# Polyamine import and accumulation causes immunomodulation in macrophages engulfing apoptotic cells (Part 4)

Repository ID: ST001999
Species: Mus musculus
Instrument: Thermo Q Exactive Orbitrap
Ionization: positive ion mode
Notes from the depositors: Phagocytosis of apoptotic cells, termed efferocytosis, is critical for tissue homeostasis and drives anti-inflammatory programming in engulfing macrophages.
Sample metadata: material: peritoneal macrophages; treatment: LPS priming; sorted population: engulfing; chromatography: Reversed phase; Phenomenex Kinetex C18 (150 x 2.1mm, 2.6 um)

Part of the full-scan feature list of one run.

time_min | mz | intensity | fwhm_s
1.93 | 724.526 | 7.1e4 | 8
1.93 | 227.200 | 3.9e4 | 4
1.93 | 246.242 | 8.5e5 | 2
1.93 | 311.221 | 5.7e4 | 6
1.93 | 360.237 | 5.4e4 | 5
1.93 | 292.211 | 5.2e4 | 3
1.93 | 163.098 | 4.8e4 | 4
1.93 | 328.247 | 4.6e4 | 4
1.93 | 268.175 | 4.5e4 | 4
1.93 | 725.555 | 3.9e4 | 5
1.93 | 702.561 | 3.8e4 | 5
1.94 | 144.982 | 5.7e5 | 13
1.94 | 110.522 | 3.6e5 | 2
1.94 | 232.190 | 3.2e5 | 2
1.94 | 376.201 | 1.8e5 | 2
1.94 | 239.163 | 1.6e5 | 3
1.94 | 211.180 | 1.1e5 | 2
1.94 | 811.666 | 8.7e4 | 5
1.94 | 202.216 | 8.5e4 | 2
1.94 | 352.792 | 8.4e4 | 7
1.94 | 316.247 | 7.4e4 | 6
1.94 | 358.294 | 7.2e4 | 5
1.94 | 570.354 | 6.8e4 | 3
1.94 | 177.148 | 6.1e4 | 2
1.94 | 155.143 | 5.6e4 | 5
1.94 | 390.248 | 5.4e4 | 2
1.94 | 637.467 | 5.4e4 | 4
1.94 | 137.107 | 5.2e4 | 2
1.94 | 406.279 | 5.2e4 | 2
1.94 | 88.068 | 4.3e4 | 2
1.94 | 330.263 | 3.9e4 | 4
1.94 | 360.310 | 3.9e4 | 4
1.94 | 137.132 | 3.8e4 | 3
1.94 | 520.339 | 9.9e5 | 3
1.94 | 510.354 | 1.9e5 | 8
1.94 | 255.158 | 1.6e5 | 3
1.94 | 732.552 | 1.4e5 | 7
1.94 | 237.148 | 1.4e5 | 8
1.94 | 197.153 | 1.3e5 | 3
1.94 | 374.289 | 1.2e5 | 4
1.94 | 215.164 | 1.1e5 | 2
1.94 | 302.232 | 8.5e4 | 3
1.94 | 216.159 | 8.3e4 | 4
1.94 | 768.587 | 7.4e4 | 5
1.94 | 219.137 | 7.2e4 | 2
1.94 | 74.095 | 6.3e4 | 2
1.94 | 806.566 | 6.0e4 | 4
1.94 | 782.565 | 6.0e4 | 7
1.94 | 746.603 | 6.0e4 | 5
1.94 | 763.601 | 5.2e4 | 6
1.94 | 362.252 | 4.9e4 | 5
1.94 | 255.195 | 4.3e4 | 3
1.94 | 310.310 | 4.0e4 | 4
1.94 | 283.262 | 3.5e4 | 2
1.95 | 703.573 | 1.4e6 | 9
1.95 | 788.615 | 4.9e5 | 9
1.95 | 186.131 | 3.0e5 | 10
1.95 | 343.285 | 2.2e5 | 8
1.95 | 810.599 | 2.0e5 | 8
1.95 | 734.567 | 1.5e5 | 5
1.95 | 236.161 | 1.3e5 | 2
1.95 | 225.148 | 9.9e4 | 3
1.95 | 701.557 | 9.0e4 | 7
1.95 | 759.571 | 7.9e4 | 5
1.95 | 808.582 | 7.5e4 | 7
1.95 | 179.143 | 7.4e4 | 2
1.95 | 85.061 | 7.1e4 | 4
1.95 | 392.299 | 7.0e4 | 6
1.95 | 191.128 | 6.1e4 | 2
1.95 | 372.237 | 6.1e4 | 5
1.95 | 399.763 | 5.8e4 | 4
1.95 | 78.174 | 5.3e4 | 6
1.95 | 430.279 | 4.9e4 | 4
1.95 | 314.232 | 4.9e4 | 5
1.95 | 794.603 | 4.9e4 | 6
1.95 | 372.273 | 4.6e4 | 3
1.95 | 343.266 | 4.6e4 | 3
1.95 | 836.613 | 4.3e4 | 4
1.95 | 815.691 | 3.7e4 | 4
1.95 | 259.237 | 7.6e5 | 2
1.95 | 227.164 | 6.8e5 | 2
1.95 | 338.341 | 3.6e5 | 9
1.95 | 760.583 | 3.4e5 | 9
1.95 | 125.096 | 2.6e5 | 3
1.95 | 209.153 | 2.2e5 | 2
1.95 | 144.138 | 1.9e5 | 5
1.95 | 130.533 | 1.6e5 | 7
1.95 | 784.583 | 1.0e5 | 7
1.95 | 204.138 | 8.8e4 | 2
1.95 | 286.200 | 8.5e4 | 3
1.95 | 141.127 | 6.9e4 | 6
1.95 | 119.086 | 6.3e4 | 8
1.95 | 133.101 | 5.4e4 | 5
1.95 | 296.258 | 3.8e4 | 3
1.95 | 95.086 | 3.8e4 | 1
1.95 | 156.138 | 3.7e4 | 2
1.95 | 637.969 | 3.7e4 | 4
1.95 | 287.269 | 3.1e4 | 2
1.96 | 295.226 | 3.8e5 | 3
1.96 | 271.237 | 7.3e4 | 2
1.96 | 442.336 | 6.0e4 | 2
1.96 | 358.258 | 5.1e4 | 4
1.96 | 185.165 | 5.1e4 | 2
1.96 | 317.195 | 3.4e4 | 2
1.96 | 766.572 | 3.2e4 | 3
1.96 | 225.184 | 6.2e4 | 4
1.96 | 129.070 | 3.8e4 | 2
1.96 | 167.994 | 3.8e4 | 3
1.97 | 331.247 | 1.3e6 | 2
1.97 | 376.305 | 3.7e5 | 2
1.97 | 353.229 | 2.2e5 | 2
1.97 | 313.236 | 2.1e5 | 3
1.97 | 348.274 | 1.4e5 | 2
1.97 | 326.377 | 9.2e4 | 4
1.97 | 322.185 | 9.1e4 | 2
1.97 | 350.216 | 8.2e4 | 2
1.97 | 360.273 | 3.7e4 | 3
1.97 | 270.206 | 2.7e4 | 2
1.98 | 405.283 | 2.0e5 | 2
1.98 | 761.587 | 1.6e5 | 9
1.98 | 813.682 | 1.5e5 | 9
1.98 | 786.598 | 1.1e5 | 8
1.98 | 327.180 | 7.8e4 | 6
1.98 | 200.073 | 5.4e4 | 1
1.98 | 534.281 | 5.4e4 | 2
1.98 | 185.117 | 4.3e4 | 2
1.98 | 769.591 | 3.4e4 | 3
1.98 | 286.237 | 3.2e4 | 4
1.98 | 837.617 | 2.8e4 | 3
1.98 | 174.953 | 2.8e4 | 2
1.98 | 215.978 | 2.4e4 | 2
1.98 | 163.039 | 9.9e5 | 2
1.98 | 246.152 | 3.6e5 | 2
1.98 | 225.196 | 2.4e5 | 2
1.98 | 195.065 | 2.1e5 | 2
1.98 | 352.290 | 1.7e5 | 5
1.98 | 270.253 | 1.2e5 | 2
1.98 | 339.344 | 1.0e5 | 9
1.98 | 343.786 | 9.0e4 | 9
1.98 | 149.023 | 7.2e4 | 1
1.98 | 203.052 | 6.2e4 | 2
1.98 | 707.540 | 4.1e4 | 3
1.98 | 357.137 | 3.3e4 | 2
1.98 | 165.091 | 3.0e4 | 3
1.98 | 391.283 | 2.8e4 | 3
1.98 | 356.242 | 2.6e4 | 2
1.99 | 304.299 | 4.7e5 | 4
1.99 | 311.184 | 6.8e4 | 3
1.99 | 223.096 | 6.0e4 | 1
1.99 | 269.210 | 4.2e4 | 3
1.99 | 151.148 | 3.9e4 | 2
1.99 | 675.542 | 3.3e4 | 3
1.99 | 408.257 | 3.3e4 | 3
1.99 | 284.185 | 3.2e4 | 2
1.99 | 190.126 | 2.6e4 | 2
1.99 | 179.106 | 2.2e4 | 1
1.99 | 239.127 | 9.7e4 | 2
1.99 | 615.453 | 3.8e4 | 5
1.99 | 261.109 | 3.1e4 | 2
2.00 | 273.253 | 1.2e6 | 2
2.00 | 250.177 | 2.1e5 | 3
2.00 | 211.169 | 1.3e5 | 2
2.00 | 193.158 | 8.6e4 | 4
2.00 | 229.179 | 7.5e4 | 3
2.00 | 272.221 | 6.5e4 | 6
2.00 | 301.284 | 4.7e4 | 2
2.00 | 175.148 | 4.4e4 | 2
2.00 | 210.185 | 3.0e4 | 2
2.00 | 373.273 | 8.4e4 | 2
2.00 | 218.154 | 7.2e4 | 2
2.00 | 355.262 | 3.3e4 | 2
2.01 | 240.195 | 2.1e5 | 2
2.01 | 285.253 | 7.0e4 | 2
2.01 | 426.320 | 6.9e4 | 3
2.01 | 191.164 | 3.2e4 | 2
2.01 | 262.177 | 2.4e4 | 1
2.02 | 223.063 | 4.4e5 | 1
2.02 | 432.237 | 2.9e5 | 2
2.02 | 404.206 | 6.7e4 | 2
2.02 | 224.062 | 6.1e4 | 1
2.02 | 387.179 | 6.0e4 | 2
2.02 | 225.060 | 4.1e4 | 1
2.02 | 293.108 | 2.3e4 | 1
2.02 | 140.082 | 6.3e5 | 2
2.02 | 279.093 | 3.3e5 | 2
2.02 | 109.065 | 2.7e4 | 4
2.03 | 450.320 | 4.3e4 | 3
2.04 | 84.064 | 1.3e6 | 3
2.04 | 100.040 | 1.9e5 | 3
2.04 | 277.179 | 2.4e4 | 3
2.04 | 192.138 | 2.3e4 | 3
2.05 | 343.295 | 3.0e4 | 3
2.06 | 100.064 | 7.1e5 | 3
2.06 | 311.184 | 5.5e4 | 3
2.06 | 242.211 | 2.6e4 | 3
2.07 | 85.040 | 3.9e5 | 2
2.07 | 209.153 | 1.3e5 | 3
2.07 | 158.154 | 1.1e5 | 3
2.07 | 666.550 | 4.0e4 | 7
2.07 | 254.211 | 3.3e4 | 2
2.08 | 249.205 | 3.8e4 | 3
2.08 | 295.190 | 3.3e4 | 3
2.08 | 252.232 | 2.6e4 | 3
2.09 | 81.045 | 1.2e6 | 2
2.09 | 85.040 | 9.8e5 | 1
2.10 | 99.056 | 2.6e5 | 2
2.11 | 256.226 | 3.4e4 | 3
2.12 | 71.061 | 8.6e5 | 3
2.12 | 72.069 | 7.8e5 | 3
2.12 | 95.061 | 2.4e5 | 3
2.12 | 139.074 | 9.1e4 | 3
2.13 | 571.428 | 2.8e4 | 6
2.13 | 278.247 | 8.5e4 | 3
2.13 | 549.414 | 3.3e4 | 6
2.14 | 141.079 | 6.5e4 | 4
2.15 | 100.040 | 8.7e5 | 15
2.15 | 122.071 | 4.4e5 | 4
2.15 | 75.056 | 3.1e5 | 6
2.15 | 139.074 | 1.4e5 | 2
2.15 | 288.252 | 3.9e4 | 2
2.15 | 527.402 | 3.1e4 | 5
2.15 | 132.085 | 2.5e4 | 12
2.16 | 160.074 | 6.5e4 | 5
2.16 | 294.242 | 2.6e4 | 5
2.17 | 71.061 | 1.1e6 | 3
2.17 | 105.043 | 1.3e5 | 4
2.17 | 549.916 | 2.2e4 | 6
2.18 | 101.071 | 1.2e6 | 5
2.18 | 118.069 | 5.1e4 | 15
2.18 | 113.067 | 3.1e4 | 5
2.18 | 124.082 | 3.0e4 | 7
2.18 | 505.388 | 2.8e4 | 3
2.18 | 99.056 | 1.0e6 | 4
2.18 | 124.091 | 2.2e4 | 4
2.22 | 101.071 | 1.5e6 | 4
2.22 | 71.061 | 1.5e6 | 3
2.22 | 74.097 | 1.2e6 | 2
2.22 | 280.263 | 4.5e5 | 2
2.22 | 343.331 | 5.0e4 | 2
2.22 | 581.404 | 2.6e4 | 2
2.22 | 603.418 | 2.1e4 | 1
2.22 | 72.045 | 7.4e5 | 9
2.22 | 131.081 | 3.7e5 | 16
2.22 | 238.129 | 1.6e5 | 15
2.22 | 141.079 | 1.1e5 | 13
2.22 | 198.087 | 6.1e4 | 9
2.22 | 164.081 | 3.3e4 | 8
2.22 | 211.082 | 3.1e4 | 5
2.23 | 537.377 | 2.8e4 | 2
2.23 | 95.061 | 5.4e5 | 7
2.23 | 113.067 | 6.2e4 | 6
2.23 | 515.365 | 4.2e4 | 2
2.23 | 294.263 | 3.7e4 | 2
2.23 | 267.171 | 3.4e4 | 2
2.24 | 84.058 | 4.7e5 | 11
2.24 | 73.040 | 9.3e4 | 13
2.24 | 124.082 | 5.7e4 | 4
2.24 | 219.195 | 4.0e4 | 2
2.24 | 236.221 | 3.0e4 | 2
2.24 | 277.236 | 2.1e4 | 1
2.25 | 296.258 | 2.0e5 | 2
2.25 | 360.179 | 7.1e4 | 1
2.25 | 343.153 | 6.3e4 | 2
2.25 | 200.200 | 6.0e4 | 3
2.25 | 163.075 | 5.5e4 | 2
2.25 | 388.211 | 4.8e4 | 2
2.25 | 471.339 | 4.4e4 | 2
2.25 | 493.352 | 4.3e4 | 2
2.25 | 341.315 | 4.1e4 | 3
2.25 | 124.091 | 3.9e4 | 8
2.25 | 449.325 | 3.3e4 | 2
2.25 | 365.135 | 2.1e4 | 2
2.26 | 101.067 | 4.0e5 | 10
2.26 | 68.050 | 5.0e5 | 5
2.26 | 140.076 | 8.3e4 | 13
2.26 | 124.082 | 5.4e4 | 3
2.26 | 124.083 | 4.7e4 | 3
2.26 | 116.082 | 3.5e4 | 13
2.26 | 98.080 | 2.5e4 | 11
2.27 | 399.249 | 2.1e5 | 2
2.27 | 177.077 | 8.8e4 | 20
2.27 | 70.066 | 6.8e4 | 14
2.27 | 444.307 | 4.1e4 | 2
2.27 | 704.513 | 2.6e4 | 1
2.28 | 163.097 | 9.9e5 | 11
2.28 | 226.216 | 6.8e4 | 2
2.28 | 372.346 | 2.2e4 | 1
2.28 | 167.129 | 2.2e4 | 18
2.28 | 616.461 | 2.1e4 | 1
2.29 | 306.263 | 2.4e4 | 2
2.30 | 74.097 | 1.2e6 | 3
2.30 | 140.086 | 6.9e4 | 15
2.30 | 83.070 | 5.4e4 | 2
2.30 | 131.045 | 4.3e4 | 8
2.30 | 106.050 | 2.7e4 | 6
2.31 | 95.061 | 5.8e5 | 4
2.31 | 82.066 | 3.3e4 | 11
2.31 | 140.118 | 2.6e4 | 19
2.32 | 117.066 | 1.2e6 | 16
2.32 | 72.045 | 9.6e5 | 2
2.32 | 124.051 | 6.5e5 | 21
2.32 | 74.061 | 5.8e5 | 6
2.32 | 138.066 | 5.8e5 | 10
2.32 | 68.050 | 5.7e5 | 6
2.32 | 75.056 | 4.6e5 | 13
2.32 | 83.064 | 3.5e5 | 5
2.32 | 110.072 | 3.5e5 | 16
2.32 | 90.055 | 3.4e5 | 8
2.32 | 82.053 | 1.6e5 | 7
2.32 | 101.035 | 1.6e5 | 9
2.32 | 73.053 | 1.4e5 | 5
2.32 | 203.143 | 1.2e5 | 4
2.32 | 115.087 | 1.1e5 | 8
2.32 | 140.076 | 1.0e5 | 4
2.32 | 140.045 | 8.7e4 | 7
2.32 | 133.061 | 7.6e4 | 19
2.32 | 140.077 | 7.3e4 | 14
2.32 | 83.066 | 7.0e4 | 2
2.32 | 83.055 | 6.8e4 | 1
2.32 | 92.035 | 6.7e4 | 4
2.32 | 82.042 | 6.2e4 | 30
2.32 | 123.075 | 6.1e4 | 12
2.32 | 156.040 | 5.8e4 | 4
2.32 | 172.071 | 5.3e4 | 8
2.32 | 77.043 | 5.1e4 | 7
2.32 | 111.079 | 4.7e4 | 10
2.32 | 126.079 | 4.4e4 | 10
2.32 | 193.072 | 3.4e4 | 7
2.32 | 132.055 | 3.2e4 | 7
2.33 | 308.279 | 7.2e4 | 2
2.33 | 352.305 | 4.7e4 | 2
2.33 | 336.310 | 3.2e4 | 2
2.33 | 291.252 | 3.1e4 | 2
2.35 | 170.096 | 7.9e5 | 15
2.35 | 112.051 | 4.5e5 | 11
2.35 | 403.231 | 9.4e4 | 2
2.35 | 448.289 | 4.8e4 | 2
2.35 | 132.056 | 3.1e4 | 3
2.35 | 810.555 | 2.4e4 | 2
2.35 | 144.982 | 5.4e5 | 1
2.35 | 146.980 | 2.7e5 | 1
2.35 | 298.273 | 8.0e4 | 2
2.35 | 280.263 | 4.4e4 | 3
2.36 | 722.503 | 3.6e4 | 3
2.36 | 766.530 | 3.1e4 | 3
2.36 | 343.331 | 3.1e4 | 2
2.36 | 86.037 | 4.1e4 | 18
2.37 | 124.092 | 4.7e4 | 14
2.37 | 678.477 | 3.8e4 | 2
2.38 | 590.425 | 4.8e4 | 2
2.38 | 634.451 | 4.1e4 | 2
2.38 | 170.117 | 2.8e4 | 2
2.38 | 322.294 | 2.8e4 | 6
2.38 | 375.320 | 2.3e4 | 3
2.38 | 546.399 | 3.3e4 | 2
2.39 | 278.247 | 5.3e4 | 3
2.40 | 502.373 | 3.6e4 | 2
2.40 | 458.346 | 3.5e4 | 3
2.40 | 463.129 | 7.8e4 | 2
2.40 | 480.156 | 7.6e4 | 2
2.40 | 102.066 | 4.6e4 | 4
2.40 | 172.133 | 4.4e4 | 4
2.40 | 414.320 | 2.3e4 | 2
2.40 | 445.119 | 2.3e4 | 2
2.40 | 223.063 | 2.2e4 | 2
2.41 | 100.076 | 9.2e4 | 11
2.41 | 134.045 | 3.9e4 | 6
2.41 | 180.100 | 2.9e4 | 3
2.41 | 370.294 | 2.5e4 | 2
2.41 | 99.052 | 2.2e4 | 7
2.42 | 526.291 | 2.5e4 | 6
2.42 | 110.522 | 2.1e4 | 17
2.43 | 100.060 | 8.6e4 | 2
2.43 | 100.052 | 5.1e4 | 2
2.44 | 112.051 | 4.1e5 | 3
2.44 | 117.030 | 7.2e4 | 2
2.44 | 83.057 | 5.5e4 | 2
2.44 | 124.093 | 2.3e4 | 9
2.45 | 74.097 | 1.3e6 | 7
2.45 | 119.061 | 4.4e4 | 2
2.45 | 146.071 | 3.2e4 | 3
2.45 | 118.065 | 2.6e4 | 2
2.45 | 131.534 | 4.2e4 | 7
2.45 | 485.354 | 2.7e4 | 2
2.46 | 228.232 | 1.5e5 | 2
2.47 | 163.097 | 1.4e6 | 9
2.47 | 170.096 | 8.7e5 | 8
2.47 | 117.066 | 7.9e5 | 5
2.47 | 72.045 | 7.7e5 | 10
2.47 | 68.050 | 4.8e5 | 4
2.47 | 139.074 | 2.4e5 | 25
2.47 | 82.053 | 1.6e5 | 9
2.47 | 378.320 | 7.1e4 | 3
2.47 | 125.084 | 6.1e4 | 20
2.47 | 183.087 | 4.1e4 | 1
2.47 | 136.076 | 2.1e4 | 3
2.48 | 254.247 | 1.1e6 | 2
2.49 | 732.550 | 4.5e4 | 6
2.50 | 84.064 | 1.2e6 | 2
2.50 | 688.519 | 5.0e4 | 3
